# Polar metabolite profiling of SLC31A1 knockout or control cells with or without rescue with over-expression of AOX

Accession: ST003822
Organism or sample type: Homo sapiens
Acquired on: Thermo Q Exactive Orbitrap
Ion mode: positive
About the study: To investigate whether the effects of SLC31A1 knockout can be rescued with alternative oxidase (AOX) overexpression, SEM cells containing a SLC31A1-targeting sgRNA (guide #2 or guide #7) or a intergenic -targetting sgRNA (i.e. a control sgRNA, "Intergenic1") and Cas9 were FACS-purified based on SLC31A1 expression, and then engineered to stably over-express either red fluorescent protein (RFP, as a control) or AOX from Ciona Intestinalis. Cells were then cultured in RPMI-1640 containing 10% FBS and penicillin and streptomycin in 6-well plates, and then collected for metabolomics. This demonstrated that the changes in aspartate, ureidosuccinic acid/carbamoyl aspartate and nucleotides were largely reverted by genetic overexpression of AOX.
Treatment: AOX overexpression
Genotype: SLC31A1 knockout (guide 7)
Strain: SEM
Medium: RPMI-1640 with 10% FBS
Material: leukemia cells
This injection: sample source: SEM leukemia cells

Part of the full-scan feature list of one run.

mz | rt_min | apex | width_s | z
875.912 | 3.22 | 5.3e5 | 16 | -
450.932 | 3.25 | 2.6e6 | 22 | 1
185.092 | 3.27 | 6.9e7 | 23 | 1
170.081 | 3.27 | 1.6e6 | 15 | -
186.089 | 3.27 | 5.1e5 | 22 | -
477.949 | 3.34 | 1.3e6 | 56 | 1
127.087 | 3.34 | 1.2e6 | 9 | -
185.101 | 3.34 | 4.8e5 | 20 | -
341.096 | 3.34 | 4.7e5 | 25 | -
359.107 | 3.37 | 2.8e6 | 18 | 1
195.076 | 3.37 | 1.5e6 | 31 | 1
113.071 | 3.37 | 1.2e6 | 16 | 1
160.043 | 3.37 | 5.4e5 | 16 | -
335.105 | 3.39 | 6.9e5 | 18 | 1
171.076 | 3.39 | 6.7e5 | 22 | 1
203.103 | 3.39 | 4.9e5 | 25 | -
232.154 | 3.49 | 1.3e6 | 23 | 1
127.087 | 3.51 | 1.3e6 | 15 | 1
445.977 | 3.56 | 3.1e7 | 62 | 1
410.939 | 3.56 | 6.0e5 | 48 | -
232.081 | 3.66 | 1.0e6 | 23 | 1
180.087 | 3.69 | 2.9e6 | 37 | 1
172.060 | 3.69 | 1.3e6 | 21 | 1
213.087 | 3.71 | 3.3e6 | 60 | -
841.941 | 3.71 | 6.5e5 | 23 | 1
257.077 | 3.78 | 4.0e7 | 60 | 1
240.069 | 3.83 | 4.4e5 | 21 | -
343.112 | 3.86 | 6.9e6 | 23 | 1
74.060 | 3.88 | 4.9e5 | 13 | -
130.050 | 3.91 | 2.4e6 | 15 | 1
136.062 | 3.91 | 6.2e5 | 6 | -
259.081 | 3.91 | 5.2e5 | 59 | 1
157.097 | 3.95 | 5.3e5 | 29 | 1
143.081 | 3.98 | 2.2e6 | 22 | 1
136.062 | 4.05 | 1.2e6 | 9 | 1
114.066 | 4.10 | 6.2e5 | 6 | -
289.055 | 4.15 | 7.2e6 | 19 | 1
117.085 | 4.17 | 5.8e5 | 18 | -
114.066 | 4.22 | 9.0e5 | 7 | 1
102.055 | 4.22 | 7.1e5 | 24 | 1
